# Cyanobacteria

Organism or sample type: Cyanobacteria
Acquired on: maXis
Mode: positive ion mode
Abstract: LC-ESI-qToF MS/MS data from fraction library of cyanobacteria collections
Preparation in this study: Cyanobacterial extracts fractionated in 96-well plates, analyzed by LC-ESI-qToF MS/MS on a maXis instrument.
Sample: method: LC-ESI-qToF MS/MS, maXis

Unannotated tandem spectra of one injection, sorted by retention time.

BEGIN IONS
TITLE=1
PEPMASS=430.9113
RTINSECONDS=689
90.9737 7
92.9798 6
133.9821 5
158.9641 20
162.9998 6
165.0927 7
201.1241 6
205.1293 6
226.9515 100
227.9535 15
243.0306 8
250.1405 5
297.0758 6
311.3000 5
320.8568 7
350.3015 6
362.9167 6
428.2898 6
428.3376 6
429.2636 7
429.3219 6
429.3762 7
END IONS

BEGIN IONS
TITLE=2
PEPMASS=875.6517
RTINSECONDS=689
158.9671 13
224.1651 12
225.1738 12
226.9505 33
235.1373 17
261.1159 12
429.2624 11
430.9117 11
498.8977 16
533.2500 12
559.2005 11
566.8926 12
567.8987 11
592.2748 15
594.2697 20
618.3804 44
619.3729 38
632.3791 15
704.5294 16
763.5308 11
853.7072 12
871.5674 15
871.6096 13
871.6580 20
872.6354 23
873.6084 29
873.6569 45
875.6563 100
END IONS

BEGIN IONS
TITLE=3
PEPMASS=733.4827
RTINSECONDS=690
187.0715 2
189.0908 2
207.0989 4
215.0654 2
226.9518 7
235.0945 3
251.0931 2
261.0744 3
279.0864 13
280.0885 2
297.0944 3
362.9272 4
430.9110 7
449.2093 2
561.3391 10
562.3403 2
566.8890 2
617.3996 2
618.3995 2
621.3577 6
622.3701 3
673.4670 13
674.4655 3
698.9824 2
730.5211 5
731.5361 5
731.6147 2
733.4860 100
END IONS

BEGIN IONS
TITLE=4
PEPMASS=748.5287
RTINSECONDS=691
201.0982 5
226.9498 17
228.0860 20
243.9421 5
295.1229 6
362.9231 10
402.2617 5
422.2145 5
424.3483 7
465.3189 5
524.3120 10
566.8732 7
570.8512 5
576.3812 11
577.3797 8
636.4060 6
687.4854 5
688.5098 11
689.5186 11
709.3774 43
710.3854 8
711.3820 10
712.3870 7
745.5417 5
745.6296 5
746.5460 7
746.8372 10
748.5340 100
END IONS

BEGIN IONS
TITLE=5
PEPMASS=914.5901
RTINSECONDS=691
226.9535 32
275.0890 14
308.1572 14
331.2345 13
348.1992 14
351.1135 21
373.1842 18
378.1798 15
379.1597 14
418.1866 31
419.1913 14
419.2006 23
430.9140 14
438.4919 14
566.9017 17
580.2382 14
747.4822 15
806.5171 28
808.5868 17
832.8068 14
854.5721 55
855.5874 17
857.6113 23
858.6167 34
911.5816 15
911.6077 17
912.6416 15
914.5936 100
END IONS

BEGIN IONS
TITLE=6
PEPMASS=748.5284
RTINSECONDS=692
99.0657 7
182.0788 7
226.9513 15
228.0837 11
298.9304 7
322.2086 6
330.1534 9
340.2103 7
341.0611 7
358.2214 11
362.9303 8
442.2733 8
464.2564 7
494.5608 9
506.3462 8
554.4103 11
576.3876 14
636.4119 8
653.3129 7
688.5046 38
709.3804 47
710.3837 35
711.3749 15
712.3745 9
741.1837 7
744.8348 9
746.8461 22
748.5363 100
END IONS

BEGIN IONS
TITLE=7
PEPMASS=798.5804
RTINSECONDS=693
158.9634 7
226.9516 9
252.8755 6
279.0978 5
293.1705 4
404.2527 4
430.9123 12
462.2021 5
498.9033 9
518.2933 4
525.8314 5
556.3280 6
558.8517 5
574.3347 8
575.3275 5
634.8636 5
660.7922 6
685.4767 5
686.4551 26
687.4607 12
688.4638 5
689.4915 5
730.5211 5
733.4962 14
734.4842 7
740.5237 4
794.5271 6
798.5832 100
END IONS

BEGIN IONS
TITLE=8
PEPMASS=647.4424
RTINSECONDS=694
192.9360 11
193.0537 17
200.2526 11
211.0568 9
214.1308 11
220.9349 9
226.9456 22
229.0728 10
269.2982 11
276.1579 16
277.0848 10
286.1602 14
305.1638 9
365.1962 9
389.2641 11
419.2473 10
460.9977 12
462.2816 10
535.3262 29
543.7301 9
546.4344 12
547.8450 12
559.2800 10
587.5153 11
589.2829 9
589.4466 9
643.0352 9
647.4464 100
END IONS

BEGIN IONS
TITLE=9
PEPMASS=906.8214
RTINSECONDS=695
119.0064 9
158.9650 13
184.8233 10
226.9511 100
227.9586 17
263.1315 9
267.9770 14
303.1155 11
356.1622 10
362.8755 9
362.9305 34
405.1940 12
413.2088 16
457.3039 9
498.9021 11
535.7763 10
566.8962 12
597.8008 9
634.8766 15
702.8635 10
704.5080 12
733.4663 10
770.8463 11
867.5897 9
872.8032 11
902.6301 9
903.5743 11
904.5698 27
END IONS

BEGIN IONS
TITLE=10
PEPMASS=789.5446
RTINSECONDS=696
52.9030 10
78.1105 10
189.1149 12
226.9473 25
244.9169 10
251.0961 19
262.0832 12
264.1203 10
279.0896 31
280.1573 13
289.1427 10
297.0930 16
326.0317 10
329.2379 11
348.1508 10
362.9285 16
430.9169 14
447.9071 16
618.3842 10
625.4414 9
673.4708 11
677.4120 13
703.8664 10
722.4828 11
729.5297 18
730.5381 14
785.5438 14
789.5471 100
END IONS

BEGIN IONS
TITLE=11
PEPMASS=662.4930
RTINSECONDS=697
158.9660 4
161.0664 5
226.9538 14
235.1367 5
253.8674 5
276.1707 5
308.1848 5
310.1802 5
321.7978 5
336.1783 9
337.1663 8
354.1928 6
356.3348 5
362.9200 21
392.2850 5
420.3076 15
430.9141 9
438.2385 5
456.8311 6
457.8308 5
495.2719 6
496.2713 7
538.5900 5
550.3675 12
551.3763 8
558.8038 6
660.0422 5
662.4957 100
END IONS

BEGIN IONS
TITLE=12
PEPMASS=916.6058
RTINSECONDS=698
226.9535 29
252.1715 12
275.1326 15
305.0977 17
321.1304 14
332.1935 13
333.0922 15
342.1688 16
351.1108 35
360.1746 16
372.1735 13
396.2415 12
400.1676 20
430.9084 16
456.8535 12
506.2690 12
579.2681 15
647.4492 16
745.4811 16
785.5117 14
854.5745 13
855.5994 17
856.5829 21
857.6035 22
858.6050 17
913.6908 23
914.5926 44
916.6020 100
END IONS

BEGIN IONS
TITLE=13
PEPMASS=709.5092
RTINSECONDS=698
226.9571 12
251.0907 8
327.0825 8
353.9949 8
384.2268 8
430.9236 8
439.2029 31
440.2014 12
447.9132 8
495.2643 100
496.2696 47
497.2799 11
549.4114 8
551.3278 49
552.3301 25
593.3951 9
607.3871 49
608.3975 9
624.1142 8
663.4514 96
664.4503 45
665.4565 28
705.5056 9
706.5196 9
707.0785 8
707.4590 11
707.5122 8
709.5139 48
END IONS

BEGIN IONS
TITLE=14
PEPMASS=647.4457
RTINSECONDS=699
100.9907 1
113.1340 1
158.9604 1
211.0585 2
226.9482 1
245.1231 1
251.0573 1
296.8698 1
340.3600 1
349.1226 1
367.1348 1
405.1841 2
406.1960 1
407.1995 1
423.2007 5
424.2007 2
430.9117 1
447.9050 1
461.2552 2
475.2987 1
479.2551 2
535.3231 12
536.3289 4
537.3350 1
542.9788 1
591.3828 1
643.8787 1
647.4502 100
END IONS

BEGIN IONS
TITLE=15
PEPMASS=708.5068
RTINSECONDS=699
175.1507 4
226.9502 7
383.1373 4
384.1401 5
439.2036 30
440.2010 13
485.1819 4
495.2654 98
495.9405 4
496.2701 30
497.2685 10
551.3287 60
552.3316 19
569.6024 4
592.3884 5
593.4049 4
606.3334 4
607.3881 12
608.3953 16
619.3021 5
663.4556 58
664.4574 21
665.4608 10
704.5148 17
705.5137 14
706.1456 4
706.5741 4
708.5140 100
END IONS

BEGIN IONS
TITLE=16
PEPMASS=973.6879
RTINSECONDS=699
158.9633 10
215.1095 6
226.9547 20
280.8346 6
294.9366 6
305.1000 9
309.1354 9
310.1363 7
315.2310 6
333.0985 9
351.1077 22
362.9255 14
430.9130 8
498.8972 9
566.8881 8
689.4169 9
702.8579 8
770.8555 13
801.5485 10
802.5437 9
861.5814 9
913.6823 25
914.6744 7
915.6942 7
970.6555 12
970.7346 15
971.7288 20
973.6926 100
END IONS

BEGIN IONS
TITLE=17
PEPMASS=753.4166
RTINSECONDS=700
94.0680 8
173.1493 7
226.9515 10
430.9160 6
454.1989 7
498.8907 8
529.4662 6
539.3490 7
559.2723 6
595.4491 6
663.4577 7
674.7952 6
685.4359 100
685.5338 6
686.4376 61
687.4390 11
693.3630 7
694.5005 7
704.4314 7
709.3827 20
710.3847 19
711.3781 41
712.3776 13
713.3886 7
749.5034 10
750.4930 8
751.4921 11
753.4246 12
END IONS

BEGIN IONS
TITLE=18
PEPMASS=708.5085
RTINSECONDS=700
226.9503 3
383.1458 3
439.2030 15
440.2079 8
495.2657 89
496.2703 22
497.2718 3
551.3306 47
552.3301 15
553.3324 3
607.3931 15
608.4011 6
663.4550 94
664.4592 41
665.4603 10
704.5180 10
705.5139 7
706.5027 3
708.5114 100
END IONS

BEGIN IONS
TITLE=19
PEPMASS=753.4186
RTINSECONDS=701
158.9671 5
226.9480 5
284.2940 6
294.9493 5
321.1956 4
363.9274 5
414.3515 5
482.8002 5
566.9221 4
575.7897 5
620.4657 5
668.6777 5
685.4360 100
686.0820 4
686.3740 5
686.4389 70
687.4404 18
704.4448 6
709.3770 21
710.3817 12
711.3856 19
712.3829 5
713.3853 5
750.5109 8
750.5726 5
751.5251 5
751.5707 5
753.4183 7
END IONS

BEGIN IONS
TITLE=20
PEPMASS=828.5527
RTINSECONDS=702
161.1124 10
163.1234 10
226.9562 8
266.1564 9
270.1594 8
288.1581 10
295.1186 15
305.1701 8
306.1707 10
314.1474 13
332.1512 10
334.1629 28
352.1739 8
448.2342 9
498.9033 9
598.4084 10
607.3339 12
656.4163 16
701.4736 10
718.4590 15
719.4718 13
768.5300 10
769.5530 9
770.5480 19
771.5597 12
825.6541 9
826.5963 14
828.5638 100
END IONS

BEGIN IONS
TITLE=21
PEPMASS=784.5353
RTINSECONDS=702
118.0857 10
118.1234 19
119.1327 12
121.9911 9
122.0971 100
123.0936 41
124.0882 48
124.1416 10
126.1119 10
126.1289 17
152.0799 9
158.9647 9
237.1101 11
243.9469 9
251.0891 11
279.0870 13
452.3265 11
496.2735 10
498.8976 12
551.3337 11
647.4583 15
648.4552 14
663.4567 18
685.4354 38
686.4490 30
687.4460 15
727.5260 13
782.5984 12
END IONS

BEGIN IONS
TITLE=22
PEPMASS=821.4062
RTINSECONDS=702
149.1343 6
153.0534 6
155.0816 5
156.1393 5
162.1111 8
163.1194 12
226.9507 7
245.0891 6
265.1119 6
283.1142 5
323.1070 5
329.2427 5
362.9336 5
461.3020 5
475.2299 5
477.3061 7
545.9470 5
670.2281 6
685.4338 100
686.4399 26
686.9163 5
687.2194 5
687.4471 8
687.5012 9
689.4700 5
817.5504 6
819.6516 6
821.4139 6
END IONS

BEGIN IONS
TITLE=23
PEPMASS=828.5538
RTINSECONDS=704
162.1167 18
163.1230 21
169.0724 18
213.0867 27
226.9524 56
242.1590 24
277.1082 30
288.1599 18
299.8919 19
316.1588 20
335.1606 21
361.2253 17
362.9246 23
374.1544 41
576.3506 19
656.4202 29
657.4031 23
716.4316 18
718.4608 18
719.4720 75
720.4721 25
768.5334 29
769.5273 25
770.5421 48
771.5668 33
825.5947 21
825.6382 20
828.5604 100
END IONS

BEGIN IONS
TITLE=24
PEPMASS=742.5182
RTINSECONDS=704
116.1172 10
131.0829 9
133.1035 7
161.0592 8
161.0870 8
189.0963 7
200.9540 15
205.0855 31
233.0870 9
251.0919 47
260.1768 10
269.1024 22
518.2776 9
576.3582 10
627.4905 8
630.3055 9
630.3893 19
631.4028 17
632.4094 14
633.4120 8
635.3823 19
682.5209 9
685.4333 15
686.4537 15
687.4815 14
699.3925 8
739.5756 11
742.5216 100
END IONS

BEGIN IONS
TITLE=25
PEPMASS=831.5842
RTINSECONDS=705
135.0809 6
226.9508 6
243.1516 8
260.1644 9
277.1050 8
288.1599 13
295.1189 22
334.1696 18
335.1704 6
374.1565 9
486.2831 6
498.8985 9
538.3777 7
607.3464 11
658.4274 11
685.4330 8
710.5251 8
719.4649 20
720.4691 8
722.4589 8
768.5360 7
769.5454 6
770.5515 25
771.5644 15
776.5535 6
828.5589 12
829.5627 17
831.5926 100
END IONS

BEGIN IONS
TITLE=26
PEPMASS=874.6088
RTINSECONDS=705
154.0843 4
220.1353 3
226.9521 9
246.1118 3
264.1219 3
264.1521 4
282.1707 4
355.2641 3
362.9302 3
377.2054 5
377.2421 3
378.1878 6
395.2568 5
396.4202 3
490.3009 3
505.2913 6
506.2895 4
566.8914 4
618.3724 100
618.4772 3
619.3764 33
620.3749 10
870.6105 3
871.6454 3
872.6498 3
874.6157 36
END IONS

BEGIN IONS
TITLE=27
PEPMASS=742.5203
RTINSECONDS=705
117.0972 8
153.0582 7
158.9621 13
200.9478 11
205.0830 16
207.1066 7
223.0967 20
233.0816 19
251.0910 64
269.1018 14
305.1780 8
306.1349 11
403.2032 14
463.2369 23
518.2787 11
553.3737 11
572.3860 12
575.3497 19
630.3871 13
631.3934 10
632.4205 17
633.4089 8
635.3717 17
663.4457 8
684.5112 11
686.4494 9
687.4767 26
742.5233 100
END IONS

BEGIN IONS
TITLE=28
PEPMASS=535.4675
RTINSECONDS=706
226.9528 2
242.2459 1
246.1117 1
254.2808 1
265.9578 2
282.3177 1
283.2744 1
284.3296 2
308.3532 1
314.7291 1
395.3663 1
396.2493 1
415.2711 1
430.9151 1
453.7787 1
464.9846 1
471.8016 1
486.1771 1
487.3452 1
492.5527 1
518.1602 1
519.5792 1
532.8508 1
532.9015 1
533.3599 1
533.4484 1
533.8374 1
535.4698 100
END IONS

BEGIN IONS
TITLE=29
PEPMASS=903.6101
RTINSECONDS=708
158.9628 15
174.1273 8
174.9424 8
216.9385 9
226.9524 100
241.1779 10
243.9463 8
245.0947 8
294.9424 14
311.1658 9
362.9227 14
362.9591 10
430.9131 30
566.8913 9
566.9001 13
575.2595 12
598.8575 11
618.3708 24
619.3774 9
634.8718 27
655.4539 13
661.3021 12
662.2933 12
676.7395 9
702.8705 19
900.6458 19
901.6313 11
903.6096 37
END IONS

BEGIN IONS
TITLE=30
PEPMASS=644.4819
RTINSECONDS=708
137.0540 13
149.0246 13
161.0564 17
184.0693 14
200.9487 18
211.0612 38
279.1576 15
296.9449 16
303.2404 13
305.1739 13
309.2764 13
311.0729 20
362.1557 14
363.1867 19
374.2733 15
381.9943 14
391.2837 19
405.2093 13
423.1992 60
425.2136 19
442.8724 14
475.3049 31
517.8156 15
535.3245 100
536.3239 66
537.3301 18
614.3817 14
640.9418 25
END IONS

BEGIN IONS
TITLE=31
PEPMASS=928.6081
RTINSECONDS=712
158.9642 8
226.9500 18
277.1738 7
305.0945 18
306.1117 8
316.1745 10
323.1113 28
349.1708 7
360.1660 10
372.1817 10
390.1870 25
408.1872 9
433.3037 9
467.3734 8
515.3184 7
565.3674 7
684.2980 9
696.4456 14
756.4803 12
808.5581 11
814.5451 13
817.5763 12
849.6751 8
868.5869 15
869.5917 15
871.6420 17
926.6725 24
928.6116 100
END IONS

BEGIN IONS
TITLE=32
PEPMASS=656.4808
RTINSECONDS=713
151.0737 21
155.1629 17
158.8237 19
179.0677 21
184.8893 19
207.0657 20
207.1032 19
218.9216 17
225.0790 29
226.9502 63
252.9050 19
267.1631 17
272.9126 17
311.3026 21
316.2253 18
361.2206 22
379.9236 19
388.2393 17
420.9396 17
432.2396 48
477.3242 24
489.3209 27
494.5652 17
544.3555 27
549.3379 100
590.4561 17
601.4454 19
656.4808 83
END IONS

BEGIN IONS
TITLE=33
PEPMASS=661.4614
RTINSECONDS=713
179.0687 3
207.0660 2
225.0750 3
226.0793 3
226.9521 4
265.0715 1
362.9275 2
377.1973 2
377.2710 1
430.9069 2
437.2162 6
438.2103 1
439.2123 2
456.8559 1
495.2665 2
496.2624 1
546.3828 1
549.3384 12
550.3437 2
551.3530 2
601.4438 1
607.3940 1
608.3778 1
620.0283 1
657.4877 1
658.4982 2
659.4954 1
661.4656 100
END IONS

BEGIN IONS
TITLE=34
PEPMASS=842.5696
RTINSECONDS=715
158.9621 9
226.9510 34
282.1451 9
294.9321 8
300.1582 20
301.1583 10
318.1659 12
319.1734 8
329.1556 7
346.1656 47
362.9255 13
364.1767 11
430.9056 10
566.8890 20
587.3571 7
610.4062 13
611.4106 10
634.8667 13
635.8744 8
670.4243 14
671.4303 7
702.8704 7
723.5447 9
730.4495 9
770.8435 8
782.5466 28
783.5701 11
842.5714 100
END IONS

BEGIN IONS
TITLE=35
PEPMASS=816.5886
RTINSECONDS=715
116.0503 11
150.1294 11
157.0003 10
158.9577 14
212.0384 9
226.9516 22
233.0900 10
278.1452 9
290.2400 8
295.1431 8
308.1479 10
362.9214 12
419.1850 10
420.2533 9
456.8608 10
507.3654 9
574.1459 8
604.4495 21
653.0958 9
685.4296 12
704.4677 40
706.5057 16
747.4161 9
747.4929 35
748.5018 30
749.5039 8
815.0618 9
816.5881 100
END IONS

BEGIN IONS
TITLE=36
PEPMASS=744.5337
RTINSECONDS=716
205.0844 17
216.0983 5
223.0977 5
226.9450 5
233.0811 7
251.0923 43
252.0931 7
262.1455 7
269.1020 9
308.1482 6
309.1618 5
362.9200 5
391.2768 5
403.2036 6
460.2607 6
572.3877 16
573.3920 7
575.3573 5
628.4818 6
632.4160 12
633.4167 7
682.5056 6
684.5209 17
685.5200 8
686.5159 5
687.4769 12
742.5204 17
744.5366 100
END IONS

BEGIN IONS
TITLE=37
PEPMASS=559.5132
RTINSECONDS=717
90.9792 11
152.0721 10
158.9642 10
172.1971 7
205.0861 10
207.1062 10
218.9179 10
226.9525 16
252.8797 9
284.8507 8
310.3027 8
330.8435 8
336.9277 9
352.9656 9
359.1396 9
362.9229 9
420.8791 8
421.0990 8
430.9150 8
447.2146 7
447.4159 8
449.2954 8
493.4490 7
510.5496 7
516.5120 8
555.8347 11
556.6044 8
559.5154 100
END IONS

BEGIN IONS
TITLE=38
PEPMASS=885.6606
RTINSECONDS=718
139.0020 3
224.1636 7
226.9498 11
246.1480 9
251.1424 4
294.9417 4
338.1571 8
350.3097 4
377.2456 6
390.2968 22
391.2998 7
408.3068 4
451.2375 7
476.3145 3
490.3422 3
504.3654 17
505.3731 3
518.3554 3
536.3740 4
613.4750 4
614.4811 4
631.4623 15
632.3942 3
632.4695 4
633.3898 4
744.5555 6
745.5684 12
885.6664 100
END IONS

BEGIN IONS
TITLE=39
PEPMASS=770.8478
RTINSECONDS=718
108.0845 8
158.9625 21
206.0909 10
223.0879 8
226.9513 100
227.9599 8
229.0067 8
236.1759 8
282.1334 9
293.1744 7
294.9306 10
338.1165 8
344.1377 10
361.2326 9
362.9222 28
397.2386 10
421.2455 8
430.9182 40
477.3177 13
498.9046 20
543.3312 10
560.4811 8
566.8939 23
589.4758 7
676.2434 8
677.7089 8
703.5200 10
770.8492 8
END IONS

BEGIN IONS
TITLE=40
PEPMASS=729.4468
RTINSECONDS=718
161.0541 5
225.0764 13
226.0760 5
226.9527 6
235.0670 3
305.2821 3
377.1883 6
389.9517 3
430.9167 5
489.3165 7
549.3353 8
550.3394 5
601.4421 11
659.5055 8
661.4644 64
661.5792 4
662.4670 26
663.4667 5
685.4363 100
685.9304 3
686.1806 3
686.4385 95
687.4407 33
688.4451 9
695.9277 3
726.4586 4
727.5014 9
727.5820 3
END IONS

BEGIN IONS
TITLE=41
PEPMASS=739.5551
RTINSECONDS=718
158.9645 19
226.9521 40
251.0935 23
262.1506 16
276.7868 13
294.9407 21
308.1509 18
362.9256 25
391.2711 22
430.9154 24
449.8868 14
463.3027 13
495.5608 16
500.3618 15
553.3747 17
560.3256 13
570.3716 24
575.4290 78
576.4418 14
632.4170 18
634.8661 19
654.9810 15
682.5091 12
684.5092 22
703.0286 14
704.8661 12
736.4844 15
739.5599 100
END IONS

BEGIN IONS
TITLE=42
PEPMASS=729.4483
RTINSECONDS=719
193.0905 4
207.0643 4
225.0783 9
226.9477 7
377.1856 4
384.2182 3
430.9008 5
489.3257 6
524.8292 4
549.3361 6
550.3406 4
601.4453 4
658.4939 5
659.5027 5
661.4638 53
662.4639 27
663.4636 5
664.4788 4
666.5159 4
685.4346 100
686.4348 56
687.4393 15
688.4391 3
727.4875 6
END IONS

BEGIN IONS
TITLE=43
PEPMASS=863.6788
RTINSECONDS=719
142.1205 12
146.1207 8
158.9630 18
182.1183 7
207.0916 7
224.1641 100
225.1684 17
226.9473 13
242.1744 7
281.0006 8
300.8983 7
346.1575 9
350.3051 32
351.3102 8
355.2476 7
362.9261 11
577.4608 20
591.4728 55
592.4729 24
593.4802 11
658.5001 9
661.4649 17
662.4618 9
663.4517 9
705.5434 11
729.4427 7
861.5604 9
863.6796 10
END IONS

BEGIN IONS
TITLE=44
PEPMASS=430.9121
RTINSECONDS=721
86.9397 7
94.9144 7
142.1210 6
158.9637 34
181.1129 6
184.8910 6
194.0847 5
224.1610 10
224.9344 5
226.9507 100
226.9928 6
227.9563 6
228.9611 6
237.1093 6
252.8733 5
292.9285 5
294.9657 5
350.3018 10
368.9440 7
387.2478 5
395.0784 5
428.3045 4
428.4947 8
429.2960 6
429.3361 5
END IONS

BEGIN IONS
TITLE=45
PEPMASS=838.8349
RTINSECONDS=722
226.9501 100
227.9518 19
228.9554 10
294.9375 10
300.1587 15
318.1746 11
320.1938 9
328.1596 11
329.1628 8
346.1633 34
362.9292 17
430.9145 30
446.1796 9
498.9045 15
566.8925 25
567.8951 9
634.8715 29
635.8987 10
670.4253 9
671.4320 9
702.8646 47
730.4617 15
782.5588 29
783.5644 31
835.5366 11
835.6249 9
836.6284 10
838.8409 13
END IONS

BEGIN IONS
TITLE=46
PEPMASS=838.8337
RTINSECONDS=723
108.0793 8
158.9640 12
226.9520 100
282.1447 15
294.9384 8
300.1569 10
302.1776 9
306.1436 11
318.1732 10
346.1654 26
362.9232 21
363.9194 9
391.2811 9
430.9118 48
498.8982 13
566.8907 25
567.8869 13
634.8820 26
670.4280 14
671.4273 12
702.8589 29
703.8699 9
722.5274 12
730.4482 10
770.8562 10
782.5519 21
783.5810 14
784.5763 9
END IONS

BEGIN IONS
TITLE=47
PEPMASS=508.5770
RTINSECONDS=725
158.9644 5
226.9480 5
240.9034 5
242.2831 6
256.2983 12
270.3097 6
284.2970 7
302.8595 5
304.9551 5
306.9011 5
307.7908 5
308.8637 6
353.0144 6
366.1476 5
371.1594 5
425.1892 5
439.1570 6
451.7966 5
460.2202 6
461.1985 5
465.5169 5
471.4142 5
471.7902 5
504.9441 5
505.3064 5
506.5301 9
506.5675 11
508.5758 100
END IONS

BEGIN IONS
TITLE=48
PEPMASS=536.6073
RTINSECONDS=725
86.9119 10
132.9886 17
188.9838 8
226.9480 9
230.9261 8
235.1339 9
252.8831 11
254.1856 8
254.2681 8
256.2714 8
266.9747 9
270.3282 12
283.2777 8
285.3400 8
362.9063 8
385.4174 8
400.9938 9
453.7939 9
492.5567 8
494.5653 8
533.0654 10
533.3221 9
533.5613 13
533.8345 8
534.3447 12
534.4626 8
534.5639 9
536.6118 100
END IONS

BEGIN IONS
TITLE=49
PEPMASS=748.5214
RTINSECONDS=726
159.9728 32
161.0906 48
182.0788 33
200.9525 36
205.0898 32
206.0906 41
211.0603 28
226.9518 32
235.0849 27
251.0899 81
264.1528 38
288.3042 32
320.1534 38
472.8929 39
516.3387 33
575.3525 35
576.3990 32
632.4097 32
634.8745 37
635.3864 30
688.4968 88
709.3868 100
710.3897 65
711.3840 57
712.3938 33
744.5436 63
745.5453 51
746.8548 45
END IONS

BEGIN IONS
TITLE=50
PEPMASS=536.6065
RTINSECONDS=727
200.1398 10
200.1961 9
226.9472 13
254.2806 19
256.2649 10
258.2856 8
266.9030 8
270.3117 9
280.2907 8
282.3179 10
284.3021 11
285.2910 7
310.3413 9
322.9666 9
331.0137 8
401.9307 10
460.2925 9
484.7648 8
490.8088 7
492.5384 13
493.5419 9
504.8231 13
506.2500 8
533.3517 8
533.4683 15
533.5731 8
534.4324 9
536.6091 100
END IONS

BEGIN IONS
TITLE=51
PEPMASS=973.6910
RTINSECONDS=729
213.0920 7
226.9524 64
227.9536 7
248.3147 6
351.1075 16
362.9249 24
430.9131 13
495.5622 7
566.8939 10
634.8768 6
702.8634 10
703.4820 6
703.8727 9
768.7449 6
770.8500 24
801.5587 12
838.8375 8
855.3293 6
861.5868 8
870.5360 6
904.6232 6
906.8179 11
913.6689 11
914.6704 7
969.7180 6
970.7394 14
971.6895 16
973.6902 100
END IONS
